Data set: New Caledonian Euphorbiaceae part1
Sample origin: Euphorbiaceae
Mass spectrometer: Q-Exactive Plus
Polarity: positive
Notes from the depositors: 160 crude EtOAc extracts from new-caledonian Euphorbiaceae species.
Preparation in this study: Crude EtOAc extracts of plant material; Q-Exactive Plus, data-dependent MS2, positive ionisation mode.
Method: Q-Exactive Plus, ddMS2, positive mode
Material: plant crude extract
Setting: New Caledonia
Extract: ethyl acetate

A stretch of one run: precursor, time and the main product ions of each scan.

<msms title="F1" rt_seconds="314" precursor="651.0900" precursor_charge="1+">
<productMz>353.009 370.026 371.022 372.025 388.038 389.033 607.070 608.074 609.079 635.065 636.068 637.071 651.092</productMz>
<intensity>39 26 654 79 18 131 146 93 14 209 187 23 999</intensity>
</msms>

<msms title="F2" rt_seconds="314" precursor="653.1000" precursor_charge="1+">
<productMz>64.034 355.009 371.022 372.025 373.022 374.026 389.033 390.035 391.033 392.036 609.076 637.070 653.097</productMz>
<intensity>37 81 120 140 793 74 24 27 999 106 26 43 125</intensity>
</msms>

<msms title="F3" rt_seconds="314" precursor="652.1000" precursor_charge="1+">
<productMz>64.072 353.009 355.010 371.022 372.025 373.022 389.032 390.036 391.033 608.073 609.074 636.069 637.071 652.094</productMz>
<intensity>57 56 71 999 339 715 197 67 807 144 47 240 126 630</intensity>
</msms>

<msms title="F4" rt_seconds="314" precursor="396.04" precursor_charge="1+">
<productMz>98.097 235.131 311.118 355.010 357.999 372.025 373.022 374.025 391.033 392.036</productMz>
<intensity>132 33 59 84 58 92 853 99 999 136</intensity>
</msms>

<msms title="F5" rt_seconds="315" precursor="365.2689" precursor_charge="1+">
<productMz>69.071 81.070 95.086 105.070 107.086 109.101 119.086 121.102 133.101 145.101 147.117 149.133 159.117 193.159</productMz>
<intensity>288 323 999 352 452 279 470 324 313 273 450 278 353 269</intensity>
</msms>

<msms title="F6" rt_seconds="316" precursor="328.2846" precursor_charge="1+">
<productMz>56.050 60.045 63.884 69.071 72.045 74.061 95.086 313.071 314.079</productMz>
<intensity>44 139 40 23 26 999 26 35 25</intensity>
</msms>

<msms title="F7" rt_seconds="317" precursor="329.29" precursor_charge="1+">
<productMz>56.050 60.045 72.045 74.061 75.064 81.070 95.086 313.071 314.078</productMz>
<intensity>40 121 20 999 42 24 24 81 62</intensity>
</msms>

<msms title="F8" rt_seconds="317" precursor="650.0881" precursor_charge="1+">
<productMz>370.026 371.021 389.033 607.070 608.074 634.063 635.064 636.068 650.088</productMz>
<intensity>13 71 14 125 21 5 218 43 999</intensity>
</msms>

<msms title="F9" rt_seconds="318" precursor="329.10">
<productMz>56.050 60.045 63.904 67.055 72.045 74.061 75.064 81.070 95.086 280.262 285.076 313.070 314.078 329.102</productMz>
<intensity>41 114 32 22 23 999 43 24 28 21 35 137 111 728</intensity>
</msms>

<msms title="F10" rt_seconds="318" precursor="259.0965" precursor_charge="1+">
<productMz>129.070 131.086 141.070 143.086 157.065 159.080 169.065 187.075 188.079 199.075 200.079 217.086 218.089 259.096</productMz>
<intensity>28 27 167 20 76 43 151 225 22 999 105 300 30 56</intensity>
</msms>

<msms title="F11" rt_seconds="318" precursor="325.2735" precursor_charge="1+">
<productMz>67.055 81.070 93.070 95.086 105.070 107.086 109.101 119.086 133.101 135.117 145.101 147.117 259.242 271.242</productMz>
<intensity>211 248 170 288 310 263 816 440 273 656 181 999 286 150</intensity>
</msms>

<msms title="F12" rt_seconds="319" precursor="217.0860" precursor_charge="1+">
<productMz>129.070 131.086 141.070 157.065 159.080 161.096 169.065 173.060 187.075 188.078 189.091 195.019 199.075 217.086</productMz>
<intensity>413 290 263 653 260 162 240 90 999 87 64 52 413 535</intensity>
</msms>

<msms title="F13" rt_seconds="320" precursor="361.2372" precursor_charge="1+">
<productMz>95.086 109.101 119.086 133.101 147.117 149.132 159.117 161.133 173.133 187.148 199.148 255.211 257.226 301.216</productMz>
<intensity>198 163 162 163 186 149 125 208 175 160 204 999 264 312</intensity>
</msms>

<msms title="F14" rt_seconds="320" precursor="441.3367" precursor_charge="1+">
<productMz>95.086 107.086 109.101 119.086 121.101 133.101 135.117 145.101 147.117 159.117 161.132 173.133 175.148 187.148</productMz>
<intensity>978 754 999 599 975 884 601 631 701 725 768 571 607 545</intensity>
</msms>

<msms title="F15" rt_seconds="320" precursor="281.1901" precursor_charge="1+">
<productMz>55.055 83.086 95.086 109.101 173.096 185.096 187.112 197.096 199.111 211.112 225.127 238.135 239.143 281.190</productMz>
<intensity>176 215 324 319 562 162 319 512 197 999 640 266 609 818</intensity>
</msms>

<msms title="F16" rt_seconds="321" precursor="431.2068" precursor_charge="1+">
<productMz>143.086 163.075 166.063 171.080 175.075 175.111 176.083 177.091 181.086 188.083 192.078 195.102 203.107 207.101</productMz>
<intensity>206 125 115 376 999 349 197 117 276 334 207 317 984 217</intensity>
</msms>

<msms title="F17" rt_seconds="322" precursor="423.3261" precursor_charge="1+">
<productMz>85.065 95.086 99.081 109.101 121.101 133.101 135.117 145.101 147.117 159.117 161.133 173.133 187.148 231.174</productMz>
<intensity>999 735 715 848 722 850 668 625 896 898 607 971 931 583</intensity>
</msms>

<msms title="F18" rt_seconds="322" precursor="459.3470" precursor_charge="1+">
<productMz>85.065 95.086 107.086 109.101 119.086 121.101 133.101 135.044 135.117 147.116 159.117 161.132 173.133 187.148</productMz>
<intensity>465 695 493 601 465 695 569 999 579 555 559 387 590 506</intensity>
</msms>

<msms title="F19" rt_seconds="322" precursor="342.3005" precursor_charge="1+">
<productMz>60.045 63.935 67.055 69.070 81.070 83.086 88.076 93.070 95.086 97.102 109.101 121.101 280.263 298.274</productMz>
<intensity>999 53 74 72 128 76 631 44 117 40 65 59 169 81</intensity>
</msms>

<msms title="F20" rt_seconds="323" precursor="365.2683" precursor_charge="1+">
<productMz>69.070 81.070 93.070 95.086 105.070 107.086 109.101 119.086 121.101 133.101 145.101 147.117 159.117 193.159</productMz>
<intensity>290 396 308 999 455 576 352 565 396 506 300 583 364 481</intensity>
</msms>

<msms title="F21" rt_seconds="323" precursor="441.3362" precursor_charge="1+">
<productMz>85.065 95.086 107.086 109.101 121.101 133.101 135.117 145.101 147.117 149.096 159.117 161.133 173.132 187.148</productMz>
<intensity>999 795 654 729 895 738 635 539 571 568 703 537 746 724</intensity>
</msms>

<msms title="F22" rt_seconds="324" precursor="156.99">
<productMz>74.938 78.998 92.948 97.008 106.992 110.072 115.964 116.973 125.003 133.975</productMz>
<intensity>299 30 103 79 165 22 999 28 263 231</intensity>
</msms>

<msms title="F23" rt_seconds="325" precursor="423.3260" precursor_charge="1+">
<productMz>85.065 95.086 99.081 107.086 109.101 119.086 121.101 133.101 135.117 145.101 147.117 159.117 173.132 187.148</productMz>
<intensity>999 771 672 674 939 619 768 839 700 748 879 884 938 811</intensity>
</msms>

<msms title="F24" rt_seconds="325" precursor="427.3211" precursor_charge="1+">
<productMz>85.065 95.086 107.086 109.101 119.086 121.101 133.101 135.117 147.117 149.132 161.132 173.132 175.148 187.148</productMz>
<intensity>815 615 608 438 527 832 861 700 993 622 885 739 999 534</intensity>
</msms>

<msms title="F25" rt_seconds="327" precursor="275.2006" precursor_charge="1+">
<productMz>67.055 81.070 91.055 93.070 95.086 105.070 107.086 119.086 131.086 133.101 145.101 147.117 159.117 275.200</productMz>
<intensity>220 283 381 218 234 663 221 638 205 796 256 716 230 999</intensity>
</msms>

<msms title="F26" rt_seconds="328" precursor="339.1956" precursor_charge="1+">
<productMz>67.055 81.070 95.086 195.117 211.112 212.115 219.117 221.096 221.132 223.111 236.119 237.127 261.163 279.174</productMz>
<intensity>109 119 107 102 999 87 68 95 79 445 66 158 112 82</intensity>
</msms>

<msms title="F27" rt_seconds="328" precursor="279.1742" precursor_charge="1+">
<productMz>195.117 211.112 219.117 221.096 221.131 223.112 224.115 235.112 235.148 236.119 237.127 251.143 261.164 279.174</productMz>
<intensity>181 559 160 273 165 999 92 95 130 183 438 85 261 308</intensity>
</msms>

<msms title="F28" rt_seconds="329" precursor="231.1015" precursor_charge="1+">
<productMz>129.070 141.070 143.049 143.085 157.065 169.065 171.080 173.060 185.060 186.067 187.075 199.075 200.079 201.091</productMz>
<intensity>128 552 120 746 181 559 999 738 155 152 501 993 112 863</intensity>
</msms>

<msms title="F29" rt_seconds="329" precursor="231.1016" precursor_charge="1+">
<productMz>141.070 143.086 144.089 157.065 169.065 171.080 172.084 173.060 186.067 187.075 199.075 200.079 201.091 202.094</productMz>
<intensity>624 832 176 184 547 999 240 721 180 477 956 270 760 221</intensity>
</msms>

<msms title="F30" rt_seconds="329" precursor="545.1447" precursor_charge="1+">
<productMz>427.081 428.087 429.099 441.100 444.083 445.091 456.084 459.108 460.112 470.100 471.108 487.102 488.106 545.144</productMz>
<intensity>266 99 234 140 107 294 188 999 235 211 460 600 117 113</intensity>
</msms>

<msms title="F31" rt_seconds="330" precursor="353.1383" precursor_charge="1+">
<productMz>135.044 147.044 149.060 160.052 185.060 262.097 275.070 280.073 281.076 290.093 291.099 305.080 319.096 320.103</productMz>
<intensity>999 125 124 100 141 91 177 310 97 177 115 133 94 100</intensity>
</msms>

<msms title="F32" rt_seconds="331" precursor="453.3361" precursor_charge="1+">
<productMz>69.070 81.070 83.050 95.086 107.086 109.101 119.086 121.101 123.117 133.101 135.044 135.117 147.117 159.117</productMz>
<intensity>372 447 670 999 729 831 461 770 446 592 391 504 419 381</intensity>
</msms>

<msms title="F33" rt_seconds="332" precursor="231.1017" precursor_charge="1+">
<productMz>141.070 143.049 143.085 149.060 157.065 169.065 171.080 173.060 185.060 186.068 187.075 199.075 200.079 201.091</productMz>
<intensity>540 106 782 111 173 508 965 705 141 138 443 999 118 790</intensity>
</msms>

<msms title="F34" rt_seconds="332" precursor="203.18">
<productMz>81.070 84.960 93.070 95.086 105.070 107.086 109.101 119.086 121.101 133.101 147.117 161.132 175.148 203.179</productMz>
<intensity>275 120 155 603 364 370 492 390 245 404 746 286 119 999</intensity>
</msms>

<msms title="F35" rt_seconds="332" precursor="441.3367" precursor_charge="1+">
<productMz>85.065 95.086 107.086 109.101 119.086 121.101 133.101 135.117 145.101 147.117 161.132 173.132 175.148 187.148</productMz>
<intensity>999 777 730 560 588 833 749 560 575 746 667 492 599 785</intensity>
</msms>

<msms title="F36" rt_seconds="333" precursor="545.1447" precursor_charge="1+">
<productMz>414.073 427.081 429.099 441.100 444.083 445.091 456.084 459.107 460.112 470.099 471.107 487.103 488.106 545.144</productMz>
<intensity>104 280 219 150 130 337 188 999 238 194 447 613 118 116</intensity>
</msms>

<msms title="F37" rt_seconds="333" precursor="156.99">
<productMz>74.938 78.998 92.948 97.008 106.992 110.072 115.964 116.973 125.003 133.975</productMz>
<intensity>298 27 108 69 148 22 999 27 232 227</intensity>
</msms>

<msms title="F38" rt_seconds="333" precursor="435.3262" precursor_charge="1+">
<productMz>69.070 81.070 95.086 107.086 109.101 119.086 121.101 123.117 133.101 135.117 147.117 159.117 393.278 435.326</productMz>
<intensity>427 538 950 749 739 578 999 707 619 498 446 604 429 897</intensity>
</msms>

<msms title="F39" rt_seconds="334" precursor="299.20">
<productMz>60.045 147.080 173.096 185.096 187.112 197.096 199.112 201.127 211.112 213.127 225.127 239.142 281.190 284.068</productMz>
<intensity>268 184 546 170 454 148 382 241 591 999 250 139 242 341</intensity>
</msms>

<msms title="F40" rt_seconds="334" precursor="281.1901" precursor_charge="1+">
<productMz>83.086 95.086 109.101 147.080 173.096 185.096 187.112 197.096 199.112 211.112 225.127 239.143 252.151 281.190</productMz>
<intensity>136 351 374 157 442 207 359 304 222 999 619 330 172 771</intensity>
</msms>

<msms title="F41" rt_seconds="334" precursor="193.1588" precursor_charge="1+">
<productMz>69.070 93.070 95.049 95.086 107.086 109.065 109.101 119.086 123.117 133.101 135.117 137.096 175.148 193.159</productMz>
<intensity>228 261 294 231 339 999 202 303 308 410 502 262 597 813</intensity>
</msms>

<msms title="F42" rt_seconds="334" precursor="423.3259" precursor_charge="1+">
<productMz>85.065 95.086 97.065 107.086 109.101 119.086 121.101 133.101 145.101 147.117 159.117 161.132 173.132 187.148</productMz>
<intensity>927 783 996 999 843 772 812 875 739 719 645 956 747 786</intensity>
</msms>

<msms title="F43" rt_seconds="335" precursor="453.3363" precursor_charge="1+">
<productMz>69.070 81.070 83.050 95.086 107.086 109.101 119.086 121.101 123.117 133.101 135.117 147.117 159.116 337.070</productMz>
<intensity>395 463 978 999 705 831 385 772 568 599 514 407 443 681</intensity>
</msms>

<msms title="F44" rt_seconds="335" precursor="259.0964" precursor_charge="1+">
<productMz>129.070 131.085 141.070 157.065 159.080 169.065 187.075 188.079 199.075 200.078 217.086 218.089 259.096</productMz>
<intensity>26 30 159 73 43 155 214 21 999 98 312 24 48</intensity>
</msms>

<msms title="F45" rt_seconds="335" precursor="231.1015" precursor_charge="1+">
<productMz>63.983 141.070 143.086 149.060 157.065 169.065 171.080 173.060 173.095 185.060 187.075 187.089 199.075 201.091</productMz>
<intensity>157 552 770 134 172 583 969 767 133 162 392 124 999 846</intensity>
</msms>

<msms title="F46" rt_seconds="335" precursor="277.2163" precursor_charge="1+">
<productMz>67.055 79.055 81.070 83.086 93.070 95.086 107.086 109.101 121.101 133.101 135.117 147.117 149.132 277.216</productMz>
<intensity>298 252 290 87 440 203 298 77 999 82 510 68 144 199</intensity>
</msms>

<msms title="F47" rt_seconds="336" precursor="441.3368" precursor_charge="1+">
<productMz>85.065 95.086 107.086 109.101 119.086 121.101 133.101 135.117 145.101 147.117 161.132 173.132 187.148 193.122</productMz>
<intensity>663 768 607 780 481 832 999 523 469 645 635 480 727 599</intensity>
</msms>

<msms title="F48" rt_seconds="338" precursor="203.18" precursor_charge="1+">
<productMz>81.070 84.960 93.070 95.086 105.070 107.086 109.101 119.086 121.101 133.101 147.117 161.132 175.148 203.179</productMz>
<intensity>282 111 151 556 409 359 420 376 256 432 839 245 117 999</intensity>
</msms>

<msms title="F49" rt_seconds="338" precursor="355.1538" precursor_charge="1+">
<productMz>60.045 81.070 95.086 105.070 131.049 133.065 135.044 149.060 161.059 173.060 186.067 187.075 308.900 323.128</productMz>
<intensity>79 44 58 43 179 363 999 98 271 112 53 68 44 46</intensity>
</msms>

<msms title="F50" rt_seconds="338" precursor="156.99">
<productMz>74.938 78.998 92.948 97.008 106.992 115.964 116.973 125.003 133.975</productMz>
<intensity>285 22 104 63 131 999 31 203 232</intensity>
</msms>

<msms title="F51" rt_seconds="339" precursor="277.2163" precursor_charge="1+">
<productMz>67.055 79.055 81.070 83.086 91.055 93.070 95.086 107.086 109.101 121.101 133.101 135.117 149.132 277.216</productMz>
<intensity>299 240 324 95 82 456 220 332 91 999 97 522 158 205</intensity>
</msms>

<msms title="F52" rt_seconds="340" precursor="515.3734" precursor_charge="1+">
<productMz>63.924 95.086 107.086 109.101 119.086 121.101 133.101 135.117 147.117 159.117 173.132 201.164 203.179 515.374</productMz>
<intensity>547 789 612 629 466 662 721 442 573 563 516 999 478 448</intensity>
</msms>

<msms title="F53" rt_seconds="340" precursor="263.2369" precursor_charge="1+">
<productMz>67.055 81.070 83.086 93.070 95.086 107.086 109.101 119.086 121.101 123.117 133.101 147.117 203.179 245.226</productMz>
<intensity>563 818 200 210 999 253 631 196 283 236 295 332 278 210</intensity>
</msms>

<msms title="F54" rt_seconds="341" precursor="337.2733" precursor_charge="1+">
<productMz>55.055 57.034 67.055 69.070 81.070 83.086 93.070 95.086 97.101 107.086 109.101 121.101 123.117 133.101</productMz>
<intensity>342 327 668 535 956 440 250 999 279 266 661 195 295 205</intensity>
</msms>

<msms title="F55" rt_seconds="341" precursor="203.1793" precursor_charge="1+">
<productMz>69.070 81.070 93.070 95.086 105.070 107.086 109.101 119.086 121.101 123.117 133.101 147.117 161.132 203.179</productMz>
<intensity>99 272 144 522 417 303 414 355 252 108 368 759 270 999</intensity>
</msms>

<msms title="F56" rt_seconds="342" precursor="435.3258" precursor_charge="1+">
<productMz>95.086 107.086 109.101 119.086 121.101 133.101 145.101 147.117 159.117 161.132 173.132 199.148 201.164 435.325</productMz>
<intensity>864 689 806 650 779 921 572 641 708 548 652 579 536 999</intensity>
</msms>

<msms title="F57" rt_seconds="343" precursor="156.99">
<productMz>74.938 92.948 97.008 106.992 115.964 116.973 125.003 133.975</productMz>
<intensity>300 109 51 125 999 25 184 241</intensity>
</msms>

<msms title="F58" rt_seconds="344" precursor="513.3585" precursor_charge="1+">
<productMz>55.055 67.055 69.070 81.070 83.050 83.086 93.070 95.086 97.101 107.086 109.101 121.101 125.096 135.117</productMz>
<intensity>424 290 317 507 580 597 322 675 999 673 546 494 741 340</intensity>
</msms>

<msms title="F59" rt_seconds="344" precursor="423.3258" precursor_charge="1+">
<productMz>63.992 85.065 95.086 107.086 109.101 119.086 121.101 133.101 145.101 147.117 159.117 161.132 173.132 187.148</productMz>
<intensity>762 617 999 798 846 881 715 822 746 756 872 800 723 842</intensity>
</msms>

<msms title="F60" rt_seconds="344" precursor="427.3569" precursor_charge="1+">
<productMz>85.065 95.086 107.086 109.101 119.086 121.101 133.101 135.117 147.117 161.132 187.148 189.163 203.179 217.195</productMz>
<intensity>637 999 599 720 477 689 617 477 681 647 558 504 952 555</intensity>
</msms>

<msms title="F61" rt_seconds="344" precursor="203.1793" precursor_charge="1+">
<productMz>81.070 93.070 95.086 105.070 107.086 109.101 119.086 121.101 123.117 133.101 147.117 161.132 175.148 203.179</productMz>
<intensity>274 129 631 311 279 439 327 211 108 416 719 241 119 999</intensity>
</msms>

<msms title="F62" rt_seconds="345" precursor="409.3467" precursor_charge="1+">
<productMz>85.065 95.086 107.086 109.101 121.101 133.101 135.117 145.101 147.117 161.132 187.148 189.164 203.179 217.195</productMz>
<intensity>633 999 607 673 762 624 493 439 623 639 465 493 820 612</intensity>
</msms>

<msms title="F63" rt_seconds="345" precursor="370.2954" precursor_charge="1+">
<productMz>60.045 67.055 69.070 74.061 81.070 83.086 93.070 95.086 116.071 116.107 167.070 217.049 280.264 292.263</productMz>
<intensity>289 60 81 831 95 59 58 101 999 108 67 57 58 65</intensity>
</msms>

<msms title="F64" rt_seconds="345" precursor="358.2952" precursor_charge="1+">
<productMz>60.045 67.055 69.070 81.070 83.086 93.070 95.086 102.055 109.101 119.086 121.101 133.101 262.253 280.263</productMz>
<intensity>999 123 97 176 86 110 195 137 104 138 111 93 520 283</intensity>
</msms>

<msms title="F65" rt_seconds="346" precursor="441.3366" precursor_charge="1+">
<productMz>64.094 81.070 95.086 107.086 109.101 119.086 121.101 123.117 133.101 135.117 147.117 149.132 161.132 175.148</productMz>
<intensity>519 490 999 612 806 603 729 467 621 645 542 407 546 468</intensity>
</msms>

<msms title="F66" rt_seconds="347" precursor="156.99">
<productMz>74.938 92.948 97.008 106.992 115.964 116.973 125.002 133.975</productMz>
<intensity>290 98 45 101 999 25 151 220</intensity>
</msms>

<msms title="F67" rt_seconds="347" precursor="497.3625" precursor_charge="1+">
<productMz>69.070 81.070 95.086 107.086 109.101 119.085 121.101 133.101 135.117 145.101 147.117 159.116 161.132 187.148</productMz>
<intensity>414 514 999 632 797 471 694 572 581 375 616 440 534 482</intensity>
</msms>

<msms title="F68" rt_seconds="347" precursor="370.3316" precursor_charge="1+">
<productMz>60.045 67.055 69.070 74.061 81.070 83.086 95.086 109.101 116.071 116.107 121.101 167.070 280.263 298.273</productMz>
<intensity>999 70 67 147 132 72 117 64 130 451 55 60 163 76</intensity>
</msms>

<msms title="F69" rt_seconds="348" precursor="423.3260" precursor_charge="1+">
<productMz>81.070 85.065 95.086 107.086 109.101 119.085 121.101 133.101 135.117 147.117 159.117 161.132 173.132 187.148</productMz>
<intensity>653 579 999 884 998 633 935 817 757 675 693 600 686 638</intensity>
</msms>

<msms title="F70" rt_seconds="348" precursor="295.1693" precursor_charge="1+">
<productMz>195.117 223.111 224.115 234.103 235.111 236.115 237.091 251.106 252.114 253.121 262.136 277.158 278.162 295.169</productMz>
<intensity>102 999 118 80 279 45 49 32 100 84 34 198 32 133</intensity>
</msms>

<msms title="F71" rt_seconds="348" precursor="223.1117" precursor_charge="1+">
<productMz>155.975 165.070 167.085 177.956 179.085 180.093 188.041 190.077 195.080 195.117 196.120 205.101 208.088 223.111</productMz>
<intensity>42 65 25 29 28 98 20 20 31 289 34 44 158 999</intensity>
</msms>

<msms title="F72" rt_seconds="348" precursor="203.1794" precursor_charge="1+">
<productMz>69.070 81.070 95.086 105.070 107.086 109.101 119.086 121.101 123.117 133.101 147.117 161.132 175.148 203.179</productMz>
<intensity>123 265 607 421 282 398 331 273 121 351 897 276 116 999</intensity>
</msms>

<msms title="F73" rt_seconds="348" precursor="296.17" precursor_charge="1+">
<productMz>81.070 195.117 223.111 224.115 234.103 235.111 236.115 237.091 252.114 253.120 262.135 277.158 278.162 296.172</productMz>
<intensity>44 118 999 354 96 313 104 73 115 113 43 172 84 60</intensity>
</msms>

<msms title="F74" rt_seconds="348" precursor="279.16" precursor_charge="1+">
<productMz>55.055 67.055 81.070 95.086 97.102 123.044 133.065 149.060 163.075 167.034 177.055 236.115 261.147 279.159</productMz>
<intensity>186 211 306 273 137 308 152 298 353 999 320 163 181 161</intensity>
</msms>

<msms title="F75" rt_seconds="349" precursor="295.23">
<productMz>63.943 67.055 81.070 195.117 223.112 224.115 234.104 235.111 237.091 248.119 252.114 253.121 262.135 277.159</productMz>
<intensity>56 37 36 103 999 110 102 287 68 31 93 79 45 198</intensity>
</msms>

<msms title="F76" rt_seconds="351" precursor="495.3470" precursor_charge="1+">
<productMz>81.070 95.086 107.086 109.101 119.086 121.101 133.101 145.101 147.117 159.117 187.148 199.148 201.164 213.164</productMz>
<intensity>504 652 687 514 563 613 623 928 544 711 587 686 999 563</intensity>
</msms>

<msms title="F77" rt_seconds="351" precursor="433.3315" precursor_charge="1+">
<productMz>81.070 95.086 107.086 109.101 119.086 121.101 125.096 133.101 135.117 147.117 149.132 189.163 191.179 201.164</productMz>
<intensity>182 494 257 307 264 327 288 330 239 353 249 301 999 162</intensity>
</msms>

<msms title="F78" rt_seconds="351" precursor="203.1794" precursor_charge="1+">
<productMz>69.070 81.070 93.070 95.086 105.070 107.086 109.101 119.086 121.101 133.101 147.117 161.132 175.148 203.179</productMz>
<intensity>116 275 146 537 420 338 405 317 259 549 801 264 111 999</intensity>
</msms>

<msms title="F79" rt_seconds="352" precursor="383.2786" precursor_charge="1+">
<productMz>69.070 81.070 95.086 105.070 107.086 109.101 121.101 133.101 147.117 161.132 175.148 189.164 203.179 259.242</productMz>
<intensity>345 675 999 345 470 667 507 459 524 430 527 364 968 984</intensity>
</msms>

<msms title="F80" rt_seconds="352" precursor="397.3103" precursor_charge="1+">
<productMz>81.070 95.086 107.086 109.101 119.086 121.101 125.096 133.101 135.117 147.117 159.117 161.132 175.148 191.179</productMz>
<intensity>332 679 471 547 406 617 999 755 466 589 344 387 348 320</intensity>
</msms>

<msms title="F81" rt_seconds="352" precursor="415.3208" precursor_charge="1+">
<productMz>81.070 95.086 107.086 109.102 119.086 121.101 125.096 133.101 135.117 147.117 149.133 161.133 175.148 191.180</productMz>
<intensity>460 999 722 732 573 968 583 863 717 619 434 483 418 519</intensity>
</msms>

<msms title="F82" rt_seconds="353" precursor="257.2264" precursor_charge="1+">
<productMz>81.071 95.086 107.086 109.102 121.102 133.102 135.117 147.117 149.133 161.133 175.149 187.149 201.164 257.227</productMz>
<intensity>249 387 179 374 215 156 408 256 321 382 585 189 325 999</intensity>
</msms>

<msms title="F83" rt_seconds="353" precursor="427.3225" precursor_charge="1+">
<productMz>95.086 107.086 109.102 121.102 133.102 135.117 147.117 159.117 161.133 175.149 187.149 201.164 215.180 409.312</productMz>
<intensity>388 378 345 480 999 328 428 361 707 352 375 433 309 354</intensity>
</msms>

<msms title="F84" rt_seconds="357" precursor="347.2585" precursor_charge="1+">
<productMz>69.070 81.070 93.070 95.086 105.070 107.086 109.101 119.086 133.101 145.101 147.117 159.117 173.133 287.237</productMz>
<intensity>132 168 123 999 182 207 137 245 247 131 194 255 131 189</intensity>
</msms>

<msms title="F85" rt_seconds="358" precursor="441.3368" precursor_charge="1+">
<productMz>81.070 95.086 107.086 109.101 119.086 121.101 133.101 135.117 145.101 147.117 149.132 161.132 187.148 201.163</productMz>
<intensity>446 873 599 702 479 778 999 483 395 545 409 633 483 420</intensity>
</msms>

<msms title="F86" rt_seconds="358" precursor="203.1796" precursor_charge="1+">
<productMz>69.070 81.070 93.070 95.086 105.070 107.086 109.101 119.086 121.101 133.101 147.117 161.133 175.148 203.179</productMz>
<intensity>119 330 134 504 334 277 346 340 245 413 717 254 107 999</intensity>
</msms>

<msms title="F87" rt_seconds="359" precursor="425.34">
<productMz>81.070 95.086 107.086 109.101 121.101 123.117 133.101 135.117 137.132 147.117 149.133 161.132 163.148 191.179</productMz>
<intensity>513 999 507 910 616 425 312 602 280 331 416 379 320 275</intensity>
</msms>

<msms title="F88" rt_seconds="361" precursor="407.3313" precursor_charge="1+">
<productMz>85.065 95.086 107.086 109.101 121.101 133.101 145.101 147.117 159.117 161.132 173.132 187.148 201.164 407.331</productMz>
<intensity>623 977 800 804 847 660 965 676 812 716 743 873 999 867</intensity>
</msms>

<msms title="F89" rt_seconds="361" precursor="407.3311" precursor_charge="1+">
<productMz>85.065 95.086 107.086 109.101 119.086 121.101 133.101 145.101 147.117 159.117 161.132 173.132 187.148 201.164</productMz>
<intensity>625 999 791 824 620 882 678 839 620 859 727 786 791 859</intensity>
</msms>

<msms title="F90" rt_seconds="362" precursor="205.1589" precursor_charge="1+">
<productMz>69.071 81.070 93.070 95.086 105.070 107.086 109.102 113.964 121.101 123.117 133.101 135.117 149.133 205.159</productMz>
<intensity>267 408 375 591 310 503 572 254 999 257 855 472 877 183</intensity>
</msms>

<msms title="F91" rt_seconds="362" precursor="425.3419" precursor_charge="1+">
<productMz>85.065 95.086 107.086 109.101 119.086 121.101 133.101 135.117 145.101 147.117 161.132 173.132 187.148 201.164</productMz>
<intensity>832 999 663 971 558 799 881 531 621 665 799 497 786 574</intensity>
</msms>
